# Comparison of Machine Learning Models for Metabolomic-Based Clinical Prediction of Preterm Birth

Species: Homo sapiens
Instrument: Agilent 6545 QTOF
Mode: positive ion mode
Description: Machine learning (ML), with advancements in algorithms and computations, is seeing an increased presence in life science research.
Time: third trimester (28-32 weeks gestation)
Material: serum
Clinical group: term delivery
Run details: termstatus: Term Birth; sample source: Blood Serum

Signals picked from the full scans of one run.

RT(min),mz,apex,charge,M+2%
12.54,381.203,6.8e2,-,-
12.57,477.354,8.5e2,-,-
12.57,99.969,6.0e2,-,-
12.59,121.966,5.3e2,-,-
12.60,98.961,1.1e3,-,-
12.60,116.972,1.1e3,-,-
12.61,143.959,2.2e3,-,-
12.61,139.987,8.0e2,-,-
12.61,184.986,3.8e3,-,-
12.62,186.981,1.4e3,-,-
12.63,350.212,1.3e3,1,-
12.63,145.954,9.0e2,-,-
12.64,243.884,5.3e2,-,-
12.73,363.182,2.3e3,1,44
12.73,561.411,1.4e3,1,-
12.73,487.338,5.2e2,-,-
12.74,409.328,5.3e2,-,-
12.76,512.371,5.0e2,-,-
12.79,431.383,8.3e2,-,-
12.80,408.307,9.4e2,-,-
12.88,514.446,1.8e3,1,-
12.89,469.388,2.2e3,1,-
12.90,521.418,9.6e2,1,-
12.93,431.383,1.2e3,-,-
12.94,584.487,1.0e3,1,-
12.95,408.307,3.1e3,1,-
12.95,605.375,9.5e2,-,-
12.95,266.172,6.7e2,-,-
12.95,250.178,6.2e2,-,-
12.96,513.352,2.6e3,1,-
12.96,537.411,1.9e3,1,-
12.96,559.394,1.2e3,1,-
12.96,541.385,9.0e2,-,-
12.96,535.395,6.0e2,-,-
12.97,493.325,8.9e2,1,-
12.97,635.484,7.5e2,-,-
12.97,579.401,6.3e2,-,-
12.97,294.938,6.2e2,-,-
12.97,489.354,1.9e3,1,-
12.97,586.503,1.8e3,1,-
12.97,511.336,7.5e2,-,-
12.97,633.468,7.5e2,-,-
12.97,543.400,5.8e2,-,-
12.98,90.976,1.7e3,-,-
12.98,140.068,9.7e2,-,-
12.98,675.378,7.6e2,-,-
12.98,537.351,7.6e2,-,-
12.98,158.964,1.9e3,-,-
12.98,515.369,1.8e3,1,-
12.98,437.192,6.5e2,-,-
12.99,226.951,3.3e3,-,-
12.99,615.457,5.5e2,-,-
13.00,397.215,7.6e2,-,-
13.00,517.384,5.9e2,-,-
13.02,243.941,6.7e2,-,-
13.02,395.219,2.0e3,-,-
13.05,469.387,6.6e2,-,-
13.06,145.955,5.2e2,-,-
13.06,146.980,2.2e3,-,-
13.06,184.986,2.0e3,-,-
13.06,143.958,1.1e3,-,-
13.06,116.972,6.1e2,-,-
13.07,186.981,8.1e2,-,-
13.08,103.955,9.9e2,-,-
13.08,514.445,1.1e3,1,-
13.11,406.328,2.0e3,-,-
13.11,489.353,1.0e3,1,-
13.11,535.333,9.5e2,-,-
13.11,633.468,6.3e2,-,-
13.11,613.441,4.9e2,-,-
13.11,493.325,6.5e2,-,-
13.11,637.440,6.4e2,-,-
13.11,457.325,6.2e2,-,-
13.11,266.173,5.1e2,-,-
13.12,589.442,1.8e3,1,-
13.12,557.378,1.4e3,1,-
13.12,90.976,1.2e3,-,-
13.12,517.385,9.3e2,-,-
13.12,639.455,8.8e2,1,-
13.12,675.378,7.0e2,-,-
13.12,543.400,5.5e2,-,-
13.12,515.367,5.4e2,-,-
13.13,615.458,2.0e3,1,-
13.13,617.473,1.9e3,1,-
13.13,611.424,7.7e2,-,-
13.13,463.375,7.6e2,-,-
13.13,541.384,5.4e2,-,-
13.13,579.360,5.1e2,-,-
13.13,558.472,6.2e2,-,-
13.13,539.368,5.5e2,-,-
13.14,216.923,7.3e2,-,-
13.14,635.484,5.4e2,-,-
13.15,380.208,2.3e3,1,42
13.15,425.359,5.3e2,-,-
13.15,140.068,9.9e2,-,-
13.18,339.181,7.8e2,-,-
13.30,430.912,4.9e2,-,-
13.40,563.427,1.2e3,1,-
13.73,124.087,9.0e2,-,-
13.83,494.565,6.9e2,-,-
13.85,414.326,5.2e2,-,-
13.93,365.135,9.1e2,-,-
13.94,523.599,6.0e2,-,-
13.98,121.966,6.2e2,-,-
14.03,522.596,1.6e3,-,-
14.07,640.549,8.6e2,-,-
14.08,617.474,3.2e3,1,-
14.08,519.401,2.8e3,1,-
14.08,542.477,1.3e3,1,-
14.09,460.268,5.9e2,-,-
14.24,146.980,3.4e3,-,-
14.29,105.953,6.7e2,-,-
14.40,436.341,8.2e2,-,-
14.40,413.265,1.8e3,1,-
14.46,107.966,5.5e2,-,-
14.47,393.296,1.2e3,1,-
14.53,103.955,1.6e3,-,-
14.55,629.233,5.4e2,-,-
14.56,585.269,2.3e3,1,-
14.58,299.139,5.0e2,-,-
14.72,139.987,3.7e3,-,-
14.73,102.955,6.7e2,-,-
14.73,125.972,4.9e2,-,-
14.73,100.956,2.8e3,-,-
14.73,118.967,1.7e3,-,-
14.73,93.956,6.8e2,-,-
14.74,142.991,1.4e3,-,-
14.74,84.946,9.2e2,-,-
14.75,140.995,3.9e3,-,-
14.75,114.956,2.5e3,-,-
14.75,69.994,2.3e3,-,-
14.75,101.964,1.2e3,-,-
14.75,111.020,1.1e3,-,-
14.75,70.991,9.8e2,-,-
14.75,174.956,8.3e2,-,-
14.75,162.945,5.0e2,-,-
14.75,99.969,3.5e3,-,-
14.75,75.945,2.9e3,-,-
14.75,284.910,2.9e3,-,-
14.75,141.983,1.3e3,-,-
14.75,77.940,1.1e3,-,-
14.75,133.930,1.1e3,-,-
14.75,126.967,9.2e2,-,-
14.75,116.952,8.9e2,-,-
14.75,135.926,8.7e2,-,-
14.76,91.008,1.9e3,-,-
14.76,78.999,1.4e3,-,-
14.76,92.503,1.3e3,-,-
14.77,92.006,9.9e2,-,-
14.77,176.953,6.4e2,-,-
14.77,92.948,4.9e2,-,-
14.77,160.949,1.3e3,-,-
14.77,185.989,1.2e3,-,-
14.77,286.906,1.2e3,-,-
14.77,138.980,5.0e2,-,-
14.78,117.959,2.1e3,-,-
14.78,285.911,5.0e2,-,-
14.78,147.952,6.8e2,-,-
14.78,252.973,5.7e2,-,-
14.79,203.971,2.1e3,-,-
14.79,117.979,8.6e2,-,-
14.79,79.997,5.4e2,-,-
14.82,619.490,3.9e3,1,6
14.82,653.427,2.6e3,-,-
14.83,281.247,2.9e3,1,-
14.84,317.268,1.7e3,-,-
14.84,299.258,1.7e3,-,-
14.89,614.534,1.0e3,-,-
14.90,597.507,6.1e2,-,-
14.92,654.430,9.2e2,-,-
14.93,655.424,1.1e3,-,-
15.05,243.884,1.8e3,-,-
15.05,90.507,1.3e3,-,-
